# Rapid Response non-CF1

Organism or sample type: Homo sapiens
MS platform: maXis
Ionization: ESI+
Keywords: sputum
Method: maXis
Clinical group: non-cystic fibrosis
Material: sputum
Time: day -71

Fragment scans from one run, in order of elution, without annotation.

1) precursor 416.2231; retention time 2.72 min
> 70.0664:19
> 84.0429:22
> 98.0588:19
> 105.0634:53
> 112.0445:18
> 127.0856:46
> 154.0497:19
> 155.0757:36
> 186.1213:40
> 216.0976:42
> 245.1110:100
> 252.1301:23
> 266.1107:26
> 283.2319:18
> 309.1978:19
> 335.1703:24
> 366.2280:19
> 394.6866:20

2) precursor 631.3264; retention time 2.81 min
> 126.0540:34
> 186.1198:45
> 214.1287:55
> 244.1262:59
> 283.1732:44
> 297.1638:40
> 354.2123:35
> 409.7270:54
> 410.2252:35
> 457.7627:47
> 458.7538:41
> 473.7506:34
> 504.5797:42
> 526.3010:61
> 527.3014:56
> 568.9442:41
> 623.3507:100
> 624.3537:73

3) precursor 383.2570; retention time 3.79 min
> 102.0637:7
> 106.0625:15
> 109.0611:7
> 113.0592:7
> 139.0974:7
> 156.1391:36
> 157.1468:8
> 161.1368:10
> 177.1351:7
> 178.1207:7
> 183.1485:100
> 184.1501:27
> 200.1772:8
> 205.1314:13
> 245.0724:7
> 279.0262:7
> 304.2118:8
> 316.9879:8

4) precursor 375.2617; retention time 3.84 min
> 62.0153:13
> 83.0470:51
> 87.0425:17
> 88.0693:12
> 98.0934:15
> 99.0972:14
> 113.0539:16
> 116.0685:16
> 116.1072:26
> 127.0767:16
> 158.1165:100
> 182.1494:15
> 183.0950:12
> 186.1444:20
> 200.8779:13
> 205.0039:13
> 215.0400:14
> 268.9644:16

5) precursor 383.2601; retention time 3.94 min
> 83.0462:4
> 116.9990:4
> 154.0056:3
> 156.0773:5
> 156.1369:54
> 156.1653:5
> 157.1471:7
> 183.1489:100
> 183.1771:7
> 184.1523:21
> 195.0853:3
> 205.1295:14
> 255.0588:4
> 264.0577:4
> 276.1217:3
> 284.1364:4
> 304.2120:5
> 367.0166:3

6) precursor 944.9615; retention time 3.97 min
> 116.0742:11
> 147.0696:14
> 158.0380:14
> 229.1551:100
> 258.8251:10
> 292.1098:15
> 401.2624:13
> 422.0887:11
> 500.3424:14
> 501.2903:17
> 580.2712:15
> 597.0790:11
> 602.1706:10
> 613.4028:11
> 645.3063:13
> 857.4035:11
> 865.0339:12
> 893.2178:11

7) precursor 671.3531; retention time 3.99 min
> 87.0499:16
> 127.0857:16
> 136.0755:26
> 165.0105:17
> 187.1087:100
> 188.1087:21
> 205.1234:19
> 222.1315:16
> 258.1444:16
> 263.1368:51
> 343.1926:26
> 351.2484:15
> 359.1570:24
> 476.3248:19
> 523.2585:19
> 532.0117:16
> 553.2651:19
> 671.3546:15

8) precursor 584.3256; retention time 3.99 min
> 96.0770:12
> 136.0717:12
> 204.0742:11
> 261.1047:17
> 261.9719:10
> 304.0940:14
> 306.0870:11
> 312.1648:10
> 326.8852:11
> 358.1919:46
> 358.2347:13
> 359.1853:11
> 396.1737:12
> 402.1429:12
> 402.1833:100
> 403.1896:40
> 494.2519:11
> 581.3136:15

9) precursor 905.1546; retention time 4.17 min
> 86.0972:22
> 147.0730:51
> 197.1285:20
> 234.1096:100
> 235.1119:46
> 369.2143:22
> 430.2281:75
> 517.2724:24
> 558.2968:42
> 614.8395:21
> 615.3583:24
> 626.3292:21
> 665.8860:26
> 693.3823:23
> 701.3437:38
> 703.3632:23
> 829.4363:22
> 840.9516:33

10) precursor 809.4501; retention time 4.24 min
> 147.0750:21
> 160.2094:14
> 234.1077:100
> 236.1184:19
> 238.1244:12
> 245.1220:12
> 315.1887:12
> 358.1703:12
> 430.2261:21
> 431.2363:22
> 449.0262:12
> 465.2698:12
> 513.3021:13
> 520.8689:14
> 522.8079:17
> 640.8544:12
> 659.8183:15
> 702.3455:13

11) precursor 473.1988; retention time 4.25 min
> 110.0720:7
> 120.0801:8
> 121.0588:5
> 158.0953:5
> 167.0903:6
> 189.0538:5
> 216.9211:5
> 225.0919:12
> 238.9339:5
> 264.0478:5
> 264.1318:6
> 303.1792:6
> 325.1836:5
> 344.8841:5
> 345.1758:6
> 378.7078:5
> 397.9836:5
> 473.1988:100

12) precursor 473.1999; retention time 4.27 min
> 83.0607:10
> 129.0991:8
> 152.0851:9
> 156.1071:10
> 161.0913:8
> 193.0471:10
> 208.0749:9
> 210.9147:8
> 211.0937:9
> 233.1830:16
> 254.9254:7
> 259.1513:8
> 269.0230:9
> 367.0241:7
> 367.1231:10
> 372.1718:10
> 443.9231:9
> 473.2003:100

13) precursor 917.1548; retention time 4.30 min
> 129.1016:79
> 133.9023:86
> 188.0914:82
> 238.0624:96
> 248.0834:100
> 377.1202:82
> 411.1449:74
> 425.2599:78
> 430.2369:88
> 517.2684:70
> 565.2858:79
> 614.8492:91
> 627.0119:83
> 655.8375:71
> 657.2891:97
> 674.8342:81
> 807.1898:90
> 914.1629:70

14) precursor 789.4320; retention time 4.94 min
> 108.9272:9
> 169.1399:12
> 229.1541:100
> 229.2014:9
> 230.1578:19
> 261.1148:10
> 284.1630:8
> 340.1567:8
> 342.2444:10
> 373.1461:32
> 458.2367:24
> 486.2341:54
> 537.2669:11
> 584.2950:8
> 651.3569:12
> 668.3616:18
> 682.3588:14
> 683.3535:10

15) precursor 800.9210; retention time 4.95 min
> 144.1884:7
> 187.1545:7
> 209.1687:7
> 229.1537:100
> 231.1627:6
> 304.1284:6
> 373.1451:10
> 376.1976:8
> 458.0900:8
> 486.2341:26
> 487.2428:11
> 627.9172:7
> 650.3552:6
> 654.3457:6
> 682.3610:6
> 686.8510:6
> 704.3326:7
> 741.8892:6

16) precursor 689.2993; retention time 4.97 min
> 86.0936:6
> 110.0692:6
> 138.9122:6
> 211.1110:7
> 263.1604:9
> 286.1403:9
> 313.9866:8
> 437.2887:7
> 453.1809:8
> 474.1882:6
> 478.9486:8
> 487.9699:6
> 539.0385:7
> 544.2312:8
> 544.7692:8
> 576.8140:6
> 596.5203:7
> 689.2994:100

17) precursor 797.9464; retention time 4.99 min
> 135.0028:13
> 163.9677:16
> 173.0057:11
> 229.1543:100
> 260.1027:14
> 261.1071:15
> 282.2630:14
> 458.2338:22
> 459.2610:11
> 486.2275:23
> 508.2146:22
> 606.8036:13
> 655.3432:12
> 682.3516:18
> 686.3983:12
> 699.4011:13
> 736.1075:12
> 779.4141:12

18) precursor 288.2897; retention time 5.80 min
> 81.9538:7
> 88.0737:39
> 89.0757:10
> 98.9882:9
> 106.0844:52
> 107.0886:9
> 111.0788:8
> 127.0027:7
> 143.0829:8
> 144.9149:7
> 149.0698:7
> 149.0965:8
> 166.9978:7
> 201.0862:7
> 242.2361:8
> 269.2674:7
> 270.2800:9
> 288.2876:100

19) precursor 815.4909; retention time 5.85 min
> 184.0730:13
> 188.1321:8
> 201.1258:9
> 201.1907:11
> 288.2896:9
> 309.9699:8
> 419.2412:100
> 420.2459:40
> 421.0150:10
> 421.2548:17
> 489.2793:10
> 512.2940:8
> 513.1582:8
> 591.9023:8
> 605.0566:9
> 626.0161:8
> 659.1295:8
> 709.1128:11

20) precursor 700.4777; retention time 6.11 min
> 119.0920:11
> 132.9445:7
> 184.0725:24
> 185.0774:8
> 202.2069:8
> 262.8347:7
> 268.2624:70
> 269.2671:31
> 286.2729:100
> 286.3295:10
> 287.1801:8
> 287.2789:23
> 288.2502:10
> 288.2902:20
> 289.1778:8
> 437.1921:14
> 438.2487:7
> 606.9990:7

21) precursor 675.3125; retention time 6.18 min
> 101.0559:8
> 115.0748:10
> 135.0016:8
> 184.0709:15
> 198.0675:8
> 209.1170:9
> 245.2093:11
> 257.0085:8
> 338.9444:9
> 360.2766:8
> 411.1619:9
> 433.9737:9
> 437.1921:100
> 438.2006:16
> 439.1940:11
> 514.2846:8
> 527.0209:8
> 559.3271:9

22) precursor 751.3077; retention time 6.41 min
> 81.0672:9
> 104.1122:11
> 136.0755:10
> 184.0717:27
> 186.0819:9
> 240.0939:11
> 324.2381:11
> 330.1638:9
> 337.1038:69
> 337.2703:14
> 338.1086:25
> 338.1637:10
> 340.1092:11
> 341.2282:12
> 409.2978:9
> 437.1922:100
> 438.1956:26
> 668.9749:9

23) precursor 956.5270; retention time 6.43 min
> 104.0555:6
> 104.1010:6
> 106.0522:7
> 135.0016:6
> 184.0742:6
> 337.2814:7
> 338.3299:7
> 483.2503:32
> 484.2428:8
> 520.3389:7
> 541.8641:6
> 542.3207:100
> 543.3243:32
> 544.3268:10
> 544.3890:6
> 612.3544:6
> 746.1461:6
> 953.0263:6

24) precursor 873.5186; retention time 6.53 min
> 136.0732:9
> 335.1569:15
> 353.1635:11
> 483.2403:13
> 505.2398:12
> 506.2258:12
> 539.2732:10
> 540.2749:10
> 544.3289:14
> 592.2651:9
> 593.2668:11
> 595.3328:100
> 596.2584:15
> 596.3344:47
> 597.3425:10
> 614.3584:9
> 621.1964:9
> 689.6390:14

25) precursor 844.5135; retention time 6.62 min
> 102.9451:6
> 145.0944:6
> 146.9809:13
> 151.0593:7
> 184.0706:21
> 313.2802:8
> 315.3086:7
> 459.2475:50
> 459.3319:7
> 460.2535:12
> 478.2871:6
> 483.9860:6
> 518.3214:100
> 519.3284:42
> 520.2632:8
> 520.3250:13
> 661.6627:6
> 723.2518:6

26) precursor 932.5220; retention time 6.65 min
> 129.1013:5
> 140.0718:6
> 146.9777:6
> 184.0738:5
> 186.1223:6
> 197.1311:6
> 216.1048:6
> 340.3030:6
> 437.1863:6
> 438.2030:6
> 459.2457:22
> 502.8705:6
> 518.2540:5
> 518.3219:100
> 519.3280:16
> 520.3304:6
> 521.3222:10
> 531.7631:6

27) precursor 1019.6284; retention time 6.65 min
> 67.0560:5
> 104.1038:5
> 184.0720:46
> 185.0672:6
> 339.2844:7
> 407.1725:5
> 495.4759:5
> 496.3392:100
> 497.3419:28
> 498.3496:6
> 501.2359:5
> 515.3122:6
> 518.3197:15
> 518.7972:5
> 519.3221:7
> 519.3633:7
> 521.3448:7
> 681.3340:5

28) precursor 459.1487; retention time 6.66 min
> 97.0869:13
> 236.0481:11
> 244.0618:10
> 261.0684:15
> 284.1193:10
> 291.0840:10
> 298.0778:12
> 319.1003:11
> 320.0883:10
> 340.1267:12
> 342.1259:47
> 343.1282:28
> 400.1671:33
> 401.1742:14
> 441.1400:42
> 442.1463:10
> 442.3743:11
> 459.1486:100

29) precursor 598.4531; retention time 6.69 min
> 85.0986:11
> 116.0741:12
> 118.0896:11
> 151.1425:11
> 155.0070:29
> 191.1351:11
> 216.1665:11
> 261.1359:12
> 289.0765:11
> 301.1338:14
> 309.0536:11
> 317.0620:12
> 335.0798:16
> 339.2897:100
> 340.2925:20
> 409.2213:11
> 433.2203:11
> 489.1298:11

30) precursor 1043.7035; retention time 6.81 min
> 104.1042:27
> 184.0728:72
> 185.0704:11
> 185.0909:11
> 255.1255:10
> 274.0907:11
> 485.2665:10
> 518.3248:15
> 520.3207:11
> 522.3551:100
> 523.3566:51
> 524.4415:10
> 544.3351:29
> 545.3366:12
> 596.3069:10
> 692.4269:11
> 747.0370:11
> 1043.6947:27

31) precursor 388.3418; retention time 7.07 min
> 74.0778:12
> 109.0996:11
> 123.0554:6
> 124.9969:11
> 129.0891:100
> 130.0947:16
> 167.1138:10
> 208.9276:10
> 217.1939:15
> 225.0416:10
> 239.1434:9
> 243.1223:10
> 248.2258:10
> 269.2484:14
> 287.1638:9
> 308.9911:10
> 313.2020:6
> 331.2234:16

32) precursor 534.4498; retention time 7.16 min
> 113.1351:9
> 146.0729:8
> 176.0596:7
> 184.0737:16
> 234.1521:6
> 237.1059:9
> 242.2831:100
> 243.2857:26
> 243.9436:7
> 244.2853:6
> 245.1342:9
> 293.1754:14
> 305.1585:7
> 321.2236:6
> 331.2112:6
> 365.1425:8
> 472.2674:13
> 472.9891:7

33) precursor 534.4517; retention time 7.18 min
> 86.0991:10
> 92.0553:10
> 169.0929:10
> 195.0825:11
> 200.2359:10
> 204.9212:10
> 237.1092:12
> 242.2854:100
> 243.2889:24
> 272.1851:12
> 274.1136:9
> 295.1204:9
> 295.2536:10
> 333.0089:11
> 359.0287:10
> 406.1789:11
> 412.8323:10
> 426.2314:10

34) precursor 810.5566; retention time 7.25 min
> 93.1226:13
> 106.0439:16
> 133.0825:14
> 133.1119:14
> 169.1601:18
> 177.1108:14
> 184.0733:100
> 214.0905:17
> 240.2416:14
> 261.1293:14
> 285.1725:14
> 291.2296:33
> 299.1877:14
> 335.2504:23
> 493.2664:14
> 756.5599:28
> 793.5325:26
> 808.5760:14

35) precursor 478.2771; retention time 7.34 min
> 81.0653:8
> 97.0986:7
> 98.9824:8
> 109.0994:8
> 115.1208:8
> 124.0142:8
> 129.1172:7
> 155.0070:8
> 174.1343:8
> 199.9040:8
> 211.1483:8
> 298.2272:8
> 310.3090:34
> 340.3949:7
> 341.3038:100
> 342.3083:9
> 461.2692:8
> 478.2752:17

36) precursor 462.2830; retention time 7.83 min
> 135.0757:15
> 151.0719:14
> 151.1281:13
> 157.0974:17
> 157.1198:13
> 175.1110:18
> 181.1201:28
> 182.1329:15
> 190.1245:18
> 208.1346:32
> 210.1496:14
> 230.1482:16
> 290.1349:20
> 350.1557:36
> 400.2486:24
> 402.2618:29
> 460.2731:15
> 462.2813:100

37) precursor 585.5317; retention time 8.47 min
> 85.0508:14
> 117.0892:12
> 130.8760:12
> 135.0454:12
> 161.0911:13
> 169.0850:14
> 177.0899:11
> 184.1641:13
> 227.1993:12
> 235.1738:12
> 301.1428:26
> 304.2607:100
> 305.2651:22
> 366.2282:12
> 380.2411:12
> 386.1750:13
> 403.1035:18
> 526.3771:12

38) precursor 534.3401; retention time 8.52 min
> 92.0666:7
> 95.0857:9
> 104.1020:8
> 184.1048:7
> 222.1102:11
> 237.1366:7
> 249.1030:12
> 283.1819:7
> 284.1126:7
> 310.1012:8
> 311.3290:8
> 329.2071:7
> 338.8380:7
> 366.1537:13
> 422.2125:24
> 423.2137:14
> 478.2902:7
> 534.3397:100

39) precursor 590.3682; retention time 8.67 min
> 161.0915:19
> 176.1445:20
> 205.0855:50
> 207.1381:25
> 223.0966:100
> 234.1475:23
> 235.1555:17
> 263.1339:21
> 279.1547:19
> 280.1567:26
> 283.1209:17
> 335.2185:25
> 337.2160:20
> 418.2264:21
> 512.3617:26
> 530.3468:17
> 588.5544:20
> 590.3628:54

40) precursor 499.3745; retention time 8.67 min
> 98.0354:11
> 163.1112:34
> 179.0685:17
> 181.1218:50
> 190.1235:16
> 197.0806:34
> 202.1224:13
> 204.1400:12
> 208.1322:45
> 215.1276:11
> 234.1092:15
> 236.1287:100
> 237.1301:13
> 238.1300:14
> 254.1389:42
> 254.2805:16
> 310.2020:23
> 446.2343:12

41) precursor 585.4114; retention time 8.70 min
> 95.0898:21
> 133.1007:16
> 189.1259:19
> 205.1257:16
> 234.1482:85
> 260.1249:19
> 262.1483:22
> 263.2081:19
> 273.1834:16
> 278.1375:20
> 280.1521:100
> 281.1555:22
> 320.1453:23
> 335.2150:19
> 354.2354:33
> 396.2493:21
> 421.2565:24
> 528.3441:17

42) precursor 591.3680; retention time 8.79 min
> 105.1130:26
> 184.0737:37
> 216.1383:43
> 218.1527:47
> 234.1434:37
> 244.1361:39
> 262.1454:32
> 278.1385:24
> 280.1519:77
> 302.1281:31
> 336.2125:28
> 345.2462:26
> 390.3866:25
> 418.2179:100
> 470.3264:44
> 530.3426:82
> 531.3509:43
> 591.3727:100

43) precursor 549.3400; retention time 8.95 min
> 161.0600:7
> 179.0673:5
> 207.0632:5
> 208.0667:5
> 225.0749:17
> 226.0764:6
> 265.0664:11
> 304.1550:5
> 325.0883:7
> 377.1927:30
> 378.1993:7
> 437.2143:23
> 489.3194:28
> 490.3222:11
> 491.3311:5
> 546.3760:11
> 547.3811:9
> 549.3385:100

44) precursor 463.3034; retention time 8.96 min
> 91.0528:10
> 109.0579:21
> 110.0629:11
> 111.0683:10
> 154.0572:9
> 163.1388:10
> 173.1284:9
> 239.0517:11
> 243.0783:12
> 250.1445:11
> 275.2005:9
> 334.1719:13
> 351.1748:40
> 352.1797:15
> 355.3392:10
> 369.2359:10
> 420.3052:10
> 463.3048:100

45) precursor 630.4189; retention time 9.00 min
> 187.0773:20
> 205.0853:37
> 215.8393:10
> 223.0992:21
> 223.1220:12
> 234.1403:16
> 244.1324:15
> 251.0913:100
> 264.2612:10
> 269.1015:74
> 270.1058:18
> 272.1272:15
> 290.1364:11
> 308.1462:61
> 309.1527:25
> 460.2659:11
> 520.2930:13
> 572.3864:12

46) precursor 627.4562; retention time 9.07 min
> 205.0867:32
> 210.0785:17
> 216.1413:15
> 234.1465:26
> 235.1302:19
> 251.0930:38
> 263.1252:14
> 269.1023:21
> 270.0997:14
> 280.1481:18
> 288.1241:32
> 290.1363:19
> 308.1480:100
> 309.1510:29
> 322.1764:16
> 326.1635:16
> 463.3011:15
> 517.2874:14

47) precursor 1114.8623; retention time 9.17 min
> 184.0720:11
> 184.1105:8
> 446.1880:8
> 448.2689:6
> 697.4753:11
> 698.4820:8
> 706.5696:6
> 728.5120:8
> 729.4195:6
> 735.5471:8
> 754.5307:27
> 756.5502:100
> 756.6285:9
> 757.5529:60
> 758.5523:22
> 758.5947:9
> 759.5757:10
> 782.5751:6

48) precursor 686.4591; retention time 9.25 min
> 102.9978:15
> 113.1312:14
> 117.0917:18
> 149.0568:19
> 184.0723:80
> 203.1526:14
> 205.1171:26
> 219.1748:18
> 279.1223:97
> 288.0269:13
> 298.1269:19
> 305.1734:13
> 335.1862:45
> 392.2511:17
> 445.1855:100
> 446.1923:52
> 447.2010:14
> 501.2492:24

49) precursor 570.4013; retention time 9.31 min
> 93.0709:7
> 175.0802:7
> 187.0740:17
> 189.0877:10
> 205.0851:32
> 223.0982:9
> 233.0798:12
> 237.1683:9
> 246.1472:8
> 251.0921:100
> 252.0947:13
> 253.0893:8
> 264.1572:9
> 269.1004:24
> 283.2737:7
> 308.1545:9
> 460.3140:7
> 462.2770:7

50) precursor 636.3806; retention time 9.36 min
> 126.0681:13
> 187.0737:20
> 187.1030:14
> 189.0887:15
> 210.0871:20
> 211.0942:14
> 223.0939:18
> 233.0799:25
> 251.0911:100
> 252.0910:22
> 269.1024:64
> 270.1005:15
> 325.1609:27
> 403.2053:14
> 459.2740:19
> 575.3561:53
> 633.4133:20
> 636.3774:59

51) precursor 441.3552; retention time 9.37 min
> 95.0489:15
> 123.0574:13
> 124.9879:15
> 166.1180:17
> 167.0378:9
> 179.1143:18
> 184.2021:12
> 209.0797:10
> 228.2135:12
> 233.1528:12
> 284.2637:13
> 316.0047:9
> 342.2499:10
> 369.0797:9
> 370.3716:11
> 417.9250:10
> 438.5284:14
> 441.3570:100

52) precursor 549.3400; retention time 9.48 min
> 133.0616:38
> 163.0781:26
> 167.0695:37
> 168.0753:25
> 181.0855:23
> 183.0650:46
> 185.0784:54
> 207.0636:24
> 209.0860:32
> 225.0736:53
> 437.2202:23
> 489.3179:61
> 489.3762:26
> 491.3417:29
> 492.3269:22
> 546.3772:25
> 547.3767:41
> 549.3409:100

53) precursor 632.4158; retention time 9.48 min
> 205.0880:20
> 211.0948:54
> 233.0791:35
> 244.1290:19
> 251.0888:37
> 266.1389:27
> 271.1171:18
> 280.1617:28
> 307.1522:22
> 308.1483:19
> 326.1610:38
> 354.2250:23
> 381.2501:18
> 572.3868:19
> 574.3915:20
> 629.4180:24
> 630.3946:32
> 632.4103:100

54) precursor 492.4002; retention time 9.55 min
> 83.0824:8
> 103.0520:8
> 149.0189:9
> 159.1092:8
> 167.0312:8
> 170.0921:10
> 181.0455:12
> 184.0697:10
> 251.0457:9
> 269.1010:8
> 270.1031:7
> 313.1978:8
> 319.8003:7
> 379.2495:9
> 412.3838:10
> 459.4182:9
> 474.3995:11
> 492.3994:100

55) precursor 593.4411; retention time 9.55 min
> 89.0550:16
> 133.0850:14
> 155.0966:21
> 177.1100:40
> 188.1011:16
> 199.1266:15
> 221.1363:23
> 309.3208:13
> 328.3358:14
> 335.1560:13
> 341.3376:12
> 354.2184:12
> 385.3683:13
> 421.2309:13
> 499.3629:12
> 590.3941:95
> 591.3888:100
> 591.5267:15

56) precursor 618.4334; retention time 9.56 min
> 89.0575:19
> 102.0676:17
> 123.8746:17
> 133.0826:100
> 144.0748:33
> 166.0914:15
> 175.0957:25
> 177.1081:33
> 188.1075:16
> 221.1383:29
> 232.1259:33
> 265.1633:18
> 341.3374:31
> 444.3039:19
> 479.2441:17
> 481.8107:16
> 615.5869:20
> 616.4308:17

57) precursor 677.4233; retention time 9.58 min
> 84.0858:10
> 89.0596:13
> 184.0745:100
> 213.1204:10
> 233.0832:10
> 240.2327:12
> 333.1761:11
> 422.2522:11
> 503.8128:13
> 505.2773:15
> 527.3090:10
> 551.3250:15
> 607.4947:12
> 617.4049:17
> 663.4753:10
> 674.4669:15
> 675.4207:12
> 677.4262:45

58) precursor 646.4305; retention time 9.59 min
> 223.0966:26
> 234.1456:24
> 235.1520:10
> 241.1078:17
> 262.1438:9
> 280.1543:16
> 281.1574:12
> 283.1165:24
> 320.1508:17
> 445.2505:8
> 474.2806:13
> 532.2879:8
> 534.3065:11
> 584.3895:21
> 585.3945:9
> 586.4055:24
> 644.4150:63
> 646.4275:100

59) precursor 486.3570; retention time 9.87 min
> 83.0843:5
> 111.0727:5
> 139.0768:5
> 149.0559:9
> 150.0985:4
> 158.0930:5
> 163.0762:5
> 167.0674:19
> 176.1080:6
> 241.2166:4
> 262.1045:5
> 262.1465:5
> 272.2950:8
> 351.7405:5
> 374.2308:49
> 375.2311:13
> 420.3957:5
> 486.3558:100

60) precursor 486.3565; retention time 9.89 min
> 107.0907:2
> 127.0432:2
> 135.0873:2
> 149.0580:2
> 149.1138:2
> 167.0714:4
> 183.1005:2
> 205.1040:2
> 209.0799:2
> 223.1128:4
> 224.1217:2
> 244.0939:3
> 262.1052:15
> 374.2305:41
> 375.2311:12
> 376.2279:2
> 410.3582:2
> 486.3565:100
